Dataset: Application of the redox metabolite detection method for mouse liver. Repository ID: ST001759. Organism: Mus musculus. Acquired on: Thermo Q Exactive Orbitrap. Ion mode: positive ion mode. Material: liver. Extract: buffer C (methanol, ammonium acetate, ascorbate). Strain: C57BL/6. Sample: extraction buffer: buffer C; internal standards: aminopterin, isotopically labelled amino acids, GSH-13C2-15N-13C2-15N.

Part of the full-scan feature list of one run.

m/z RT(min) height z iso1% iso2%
208.191 0.12 5.1e4 - - -
797.741 0.14 3.9e4 - - -
150.113 0.22 4.0e4 - - -
157.109 0.24 3.6e4 - - -
74.080 0.27 1.1e5 - - -
250.188 0.27 4.3e4 - - -
306.300 0.27 3.9e4 - - -
556.442 0.27 3.2e4 - - -
907.848 0.29 2.9e4 - - -
174.992 0.32 4.2e4 - - -
248.187 0.32 4.0e4 - - -
265.179 0.32 4.0e4 - - -
280.162 0.32 3.7e4 - - -
242.284 0.32 3.6e4 - - -
74.093 0.34 1.4e5 - - -
780.707 0.34 4.2e4 - - -
210.135 0.34 3.4e4 - - -
550.218 0.34 2.9e4 - - -
708.488 0.39 4.4e4 - - -
180.087 0.39 4.0e4 - - -
180.160 0.42 3.0e4 - - -
370.432 0.42 3.0e4 - - -
74.099 0.44 2.1e5 - - -
186.149 0.44 3.6e4 - - -
236.150 0.47 3.6e4 - - -
300.169 0.47 3.3e4 - - -
736.543 0.49 3.8e4 - - -
206.067 0.49 3.8e4 - - -
327.078 0.52 5.3e4 - - -
890.815 0.52 5.0e4 - - -
926.814 0.52 4.8e4 - - -
173.154 0.52 3.5e4 - - -
241.155 0.52 3.3e4 - - -
125.096 0.52 3.1e4 - - -
148.025 0.54 5.4e4 - - -
99.055 0.54 3.6e4 - - -
358.201 0.57 4.8e4 - - -
621.439 0.57 4.3e4 - - -
449.294 0.57 4.1e4 - - -
220.182 0.57 3.7e4 - - -
178.134 0.57 3.4e4 - - -
422.338 0.57 3.0e4 - - -
224.186 0.59 3.6e4 - - -
226.159 0.59 3.6e4 - - -
74.114 0.62 6.8e4 - - -
81.045 0.62 3.6e4 - - -
153.102 0.62 3.4e4 - - -
184.145 0.62 3.2e4 - - -
226.098 0.62 3.2e4 - - -
929.835 0.64 5.8e4 - - -
203.184 0.64 3.9e4 - - -
118.086 0.64 3.7e4 - - -
780.706 0.64 3.6e4 - - -
118.065 0.64 3.4e4 - - -
158.190 0.64 3.3e4 - - -
880.826 0.64 3.1e4 - - -
892.829 0.64 2.9e4 - - -
766.690 0.67 4.7e4 - - -
332.005 0.69 3.4e4 - - -
139.075 0.69 2.8e4 - - -
483.408 0.69 2.8e4 - - -
496.421 0.72 3.2e4 - - -
337.143 0.72 2.9e4 - - -
229.236 0.74 5.3e4 - - -
214.180 0.74 4.6e4 - - -
250.188 0.74 4.0e4 - - -
143.107 0.74 3.5e4 - - -
151.012 0.74 3.0e4 - - -
166.109 0.74 3.0e4 - - -
103.956 0.74 2.8e4 - - -
309.227 0.77 4.7e4 - - -
556.442 0.77 4.6e4 - - -
616.478 0.77 3.7e4 - - -
510.312 0.77 3.6e4 - - -
346.310 0.77 3.5e4 - - -
223.155 0.77 3.5e4 - - -
113.082 0.77 3.0e4 - - -
463.147 0.79 4.6e4 - - -
211.169 0.79 3.4e4 - - -
182.140 0.82 3.2e4 - - -
405.300 0.84 2.7e4 - - -
226.159 0.87 3.3e4 - - -
211.155 0.87 2.5e4 - - -
138.091 0.89 3.2e4 - - -
107.070 0.92 4.4e4 - - -
898.783 0.92 3.3e4 - - -
170.165 0.92 3.1e4 - - -
847.756 0.92 2.9e4 - - -
177.055 0.95 4.2e4 - - -
140.082 0.95 3.1e4 - - -
839.787 0.95 3.0e4 - - -
178.109 0.95 2.9e4 - - -
216.124 0.95 2.6e4 - - -
797.741 0.97 4.7e4 - - -
308.279 0.97 4.4e4 - - -
782.721 0.97 4.3e4 - - -
738.660 0.97 3.5e4 - - -
907.848 0.97 3.4e4 - - -
180.087 0.97 3.3e4 - - -
164.067 0.97 3.2e4 - - -
250.188 1.00 3.7e4 - - -
200.165 1.00 3.6e4 - - -
139.087 1.00 3.4e4 - - -
411.179 1.00 3.3e4 - - -
118.086 1.00 3.2e4 - - -
122.060 1.00 3.1e4 - - -
221.139 1.00 3.0e4 - - -
480.234 1.00 2.8e4 - - -
150.113 1.02 3.7e4 - - -
123.092 1.02 3.7e4 - - -
153.128 1.02 3.2e4 - - -
685.202 1.02 3.1e4 - - -
621.439 1.05 3.7e4 - - -
244.191 1.05 3.7e4 - - -
225.196 1.05 3.1e4 - - -
121.040 1.05 3.0e4 - - -
759.221 1.05 2.7e4 - - -
188.130 1.07 2.9e4 - - -
235.154 1.10 3.4e4 - - -
550.217 1.12 3.7e4 - - -
280.105 1.12 3.6e4 - - -
847.756 1.12 3.0e4 - - -
287.221 1.12 3.0e4 - - -
122.096 1.12 2.8e4 - - -
146.173 1.15 4.1e4 - - -
410.186 1.15 3.1e4 - - -
145.134 1.15 2.5e4 - - -
305.171 1.17 3.2e4 - - -
211.155 1.17 2.8e4 - - -
273.254 1.17 2.8e4 - - -
205.144 1.17 2.7e4 - - -
250.892 1.17 2.4e4 - - -
274.910 1.20 4.5e4 - - -
685.616 1.20 4.1e4 - - -
614.483 1.20 3.9e4 - - -
242.284 1.20 3.7e4 - - -
713.647 1.20 3.4e4 - - -
332.005 1.20 3.2e4 - - -
333.300 1.20 3.2e4 - - -
866.811 1.20 3.0e4 - - -
417.377 1.20 3.0e4 - - -
825.772 1.22 5.2e4 - - -
99.055 1.22 4.5e4 - - -
233.175 1.22 4.4e4 - - -
289.274 1.22 3.9e4 - - -
332.999 1.22 3.6e4 - - -
122.060 1.22 3.1e4 - - -
205.137 1.22 2.9e4 - - -
496.421 1.22 2.8e4 - - -
444.405 1.25 3.4e4 - - -
344.892 1.25 3.1e4 - - -
139.075 1.25 3.1e4 - - -
136.076 1.25 2.9e4 - - -
113.082 1.27 3.5e4 - - -
337.296 1.27 2.8e4 - - -
550.218 1.30 2.9e4 - - -
322.910 1.32 3.5e4 - - -
143.107 1.32 3.1e4 - - -
175.133 1.32 2.5e4 - - -
629.553 1.35 3.5e4 - - -
124.039 1.35 2.8e4 - - -
769.709 1.35 2.8e4 - - -
196.126 1.35 2.4e4 - - -
220.182 1.37 3.9e4 - - -
898.782 1.37 3.4e4 - - -
250.188 1.37 3.1e4 - - -
193.002 1.37 2.7e4 - - -
232.155 1.37 2.5e4 - - -
211.169 1.40 3.4e4 - - -
125.096 1.40 3.1e4 - - -
103.087 1.40 2.4e4 - - -
109.101 1.42 3.4e4 - - -
146.173 1.42 2.9e4 - - -
169.122 1.45 4.4e4 - - -
473.103 1.45 2.8e4 - - -
107.070 1.47 3.7e4 - - -
278.269 1.47 3.6e4 - - -
285.200 1.47 3.5e4 - - -
362.211 1.47 3.1e4 - - -
193.159 1.47 3.1e4 - - -
172.097 1.47 2.9e4 - - -
118.069 1.47 2.7e4 - - -
127.112 1.47 2.4e4 - - -
235.913 1.50 5.3e4 - - -
436.304 1.50 3.2e4 - - -
121.966 1.50 3.2e4 - - -
123.092 1.50 3.1e4 - - -
612.182 1.50 2.6e4 - - -
141.102 1.50 2.3e4 - - -
91.054 1.50 2.3e4 - - -
238.166 1.50 2.3e4 - - -
180.124 1.52 3.5e4 - - -
121.040 1.52 3.2e4 - - -
157.109 1.52 3.1e4 - - -
236.150 1.52 2.7e4 - - -
122.096 1.52 2.6e4 - - -
657.585 1.55 3.9e4 - - -
153.127 1.55 3.5e4 - - -
287.221 1.55 3.2e4 - - -
177.091 1.55 2.9e4 - - -
234.135 1.55 2.6e4 - - -
407.269 1.57 2.3e5 1 33 -
145.986 1.57 5.0e4 - - -
422.338 1.57 4.6e4 - - -
616.478 1.57 3.6e4 - - -
314.147 1.57 2.6e4 - - -
415.042 1.60 1.4e5 - - -
358.980 1.60 7.9e4 - - -
337.143 1.60 4.0e4 - - -
168.123 1.60 3.9e4 - - -
226.159 1.60 3.8e4 - - -
334.338 1.60 3.5e4 - - -
621.439 1.60 3.5e4 - - -
360.977 1.62 4.7e4 - - -
835.757 1.62 4.3e4 - - -
238.200 1.62 4.0e4 - - -
138.091 1.62 3.9e4 - - -
229.235 1.62 3.8e4 - - -
710.628 1.62 3.0e4 - - -
319.284 1.62 2.7e4 - - -
229.086 1.62 2.6e4 - - -
432.238 1.65 4.7e4 - - -
654.566 1.65 4.0e4 - - -
151.012 1.65 3.7e4 - - -
204.124 1.65 2.9e4 - - -
236.113 1.65 2.9e4 - - -
74.098 1.67 1.6e5 - - -
233.915 1.67 5.1e4 - - -
364.136 1.67 3.8e4 - - -
574.494 1.67 3.1e4 - - -
74.099 1.70 7.7e4 - - -
471.105 1.70 5.0e4 - - -
273.254 1.70 2.8e4 - - -
74.099 1.72 1.0e5 - - -
417.040 1.72 7.9e4 - - -
859.531 1.75 1.9e5 1 69 -
601.519 1.75 1.1e5 - - -
387.290 1.75 1.0e5 - - -
311.258 1.75 8.5e4 - - -
638.571 1.75 7.8e4 - - -
658.539 1.77 2.6e5 - - -
810.525 1.77 2.3e5 - - -
634.539 1.77 2.1e5 - - -
625.518 1.77 1.7e5 - - -
608.524 1.77 1.5e5 - - -
834.526 1.77 1.4e5 - - -
603.534 1.77 1.2e5 - - -
749.531 1.77 1.1e5 - - -
821.530 1.77 8.9e4 - - -
902.573 1.80 1.8e5 - - -
89.616 1.80 1.6e5 - - -
84.946 1.80 1.5e5 - - -
788.520 1.80 1.4e5 - - -
84.945 1.80 1.3e5 - - -
636.554 1.80 1.3e5 - - -
408.368 1.80 1.2e5 - - -
610.539 1.82 2.5e5 - - -
610.183 1.82 2.3e5 - - -
371.101 1.82 1.9e5 - - -
538.164 1.82 1.5e5 - - -
611.184 1.82 1.5e5 - - -
818.604 1.82 1.4e5 - - -
489.357 1.82 1.2e5 - - -
858.598 1.82 1.2e5 - - -
92.620 1.82 1.1e5 - - -
364.342 1.82 1.1e5 - - -
92.283 1.82 1.1e5 - - -
82.280 1.82 7.8e4 - - -
103.956 1.82 6.1e4 - - -
537.165 1.85 2.6e5 - - -
89.840 1.85 2.6e5 - - -
87.287 1.85 2.4e5 - - -
87.173 1.85 2.3e5 - - -
92.509 1.85 2.3e5 - - -
759.499 1.85 2.2e5 - - -
714.505 1.85 1.9e5 - - -
92.507 1.85 1.9e5 - - -
87.285 1.85 1.8e5 - - -
87.511 1.85 1.8e5 - - -
822.561 1.85 1.8e5 - - -
81.393 1.85 1.7e5 - - -
664.462 1.85 1.7e5 - - -
746.604 1.85 1.6e5 - - -
92.733 1.85 1.5e5 - - -
189.641 1.85 1.5e5 - - -
89.394 1.85 1.5e5 - - -
612.181 1.85 1.4e5 - - -
90.178 1.85 1.4e5 - - -
802.537 1.85 1.4e5 - - -
852.553 1.85 1.4e5 - - -
89.393 1.85 1.2e5 - - -
178.123 1.85 1.1e5 - - -
92.844 1.85 1.1e5 - - -
92.285 1.85 1.1e5 - - -
92.619 1.85 1.0e5 - - -
201.641 1.85 9.9e4 - - -
195.641 1.85 7.9e4 - - -
556.441 1.85 7.7e4 - - -
792.588 1.87 2.3e5 1 58 -
87.174 1.87 2.1e5 - - -
684.201 1.87 2.0e5 1 55 -
87.398 1.87 2.0e5 - - -
860.612 1.87 2.0e5 - - -
81.394 1.87 2.0e5 - - -
766.572 1.87 1.7e5 - - -
87.509 1.87 1.3e5 - - -
708.487 1.87 1.2e5 - - -
90.176 1.87 1.2e5 - - -
570.456 1.87 1.2e5 - - -
468.389 1.87 1.2e5 - - -
728.521 1.87 1.2e5 - - -
81.505 1.87 1.1e5 - - -
92.843 1.87 1.1e5 - - -
81.506 1.87 1.0e5 - - -
84.730 1.87 1.0e5 - - -
89.952 1.87 9.7e4 - - -
91.769 1.87 9.6e4 - - -
748.578 1.87 9.3e4 - - -
305.268 1.87 8.5e4 - - -
706.538 1.90 2.7e5 1 42 -
90.065 1.90 1.8e5 - - -
620.436 1.90 1.7e5 - - -
857.584 1.90 1.2e5 - - -
704.520 1.90 1.1e5 - - -
758.220 1.90 8.2e4 - - -
269.226 1.92 2.5e5 - - -
235.169 1.92 2.3e5 - - -
752.518 1.92 1.4e5 - - -
336.326 1.92 1.2e5 - - -
236.222 1.92 1.1e5 - - -
774.595 1.95 2.5e5 - - -
369.351 1.95 2.2e5 - - -
701.558 1.95 2.0e5 - - -
650.438 1.95 1.9e5 - - -
689.557 1.95 1.2e5 - - -
774.560 1.95 1.1e5 - - -
764.594 1.95 9.0e4 - - -
78.174 1.95 8.7e4 - - -
84.732 1.95 8.7e4 - - -
78.173 1.95 8.1e4 - - -
81.618 1.95 7.4e4 - - -
814.624 1.97 2.5e5 - - -
339.253 1.97 2.1e5 - - -
570.282 1.97 1.5e5 - - -
193.144 1.97 7.9e4 - - -
323.257 1.97 6.9e4 - - -
731.605 2.00 1.9e5 - - -
163.075 2.00 1.3e5 - - -
418.316 2.00 1.2e5 - - -
205.086 2.00 1.1e5 - - -
341.304 2.00 8.3e4 - - -
213.098 2.00 7.2e4 - - -
456.405 2.02 1.7e5 - - -
384.295 2.02 1.2e5 - - -
337.237 2.02 1.2e5 - - -
603.292 2.02 1.1e5 - - -
183.078 2.02 9.8e4 - - -
519.488 2.02 7.8e4 - - -
84.619 2.05 2.2e5 - - -
263.164 2.05 2.1e5 - - -
548.371 2.05 2.1e5 - - -
555.293 2.05 1.6e5 - - -
273.253 2.05 1.5e5 - - -
92.732 2.05 8.9e4 - - -
141.139 2.05 7.6e4 - - -
125.000 2.07 2.6e5 - - -
354.285 2.07 2.6e5 - - -
306.206 2.07 2.1e5 - - -
331.205 2.07 1.9e5 - - -
526.313 2.07 1.8e5 - - -
506.360 2.07 1.8e5 - - -
218.154 2.07 1.2e5 - - -
638.330 2.07 8.1e4 - - -
388.393 2.07 7.7e4 - - -
363.289 2.07 5.8e4 - - -
84.507 2.10 2.5e5 - - -
236.084 2.10 2.4e5 - - -
113.060 2.10 2.3e5 - - -
563.264 2.10 1.5e5 - - -
785.648 2.10 1.4e5 - - -
294.227 2.10 1.2e5 - - -
167.154 2.10 9.2e4 - - -
613.350 2.12 2.5e5 - - -
249.169 2.12 1.7e5 - - -
238.143 2.12 1.4e5 - - -
448.341 2.12 1.2e5 - - -
468.308 2.17 2.4e5 - - -
251.121 2.17 2.4e5 - - -
254.075 2.17 2.1e5 - - -
452.277 2.17 2.0e5 - - -
508.339 2.17 1.9e5 - - -
813.683 2.17 1.7e5 - - -
787.664 2.17 1.6e5 1 76 -
239.996 2.17 1.3e5 - - -
152.026 2.20 2.6e5 - - -
514.283 2.20 2.6e5 - - -
382.294 2.20 2.3e5 - - -
230.211 2.20 2.3e5 - - -
129.070 2.20 1.7e5 - - -
370.295 2.20 1.7e5 - - -
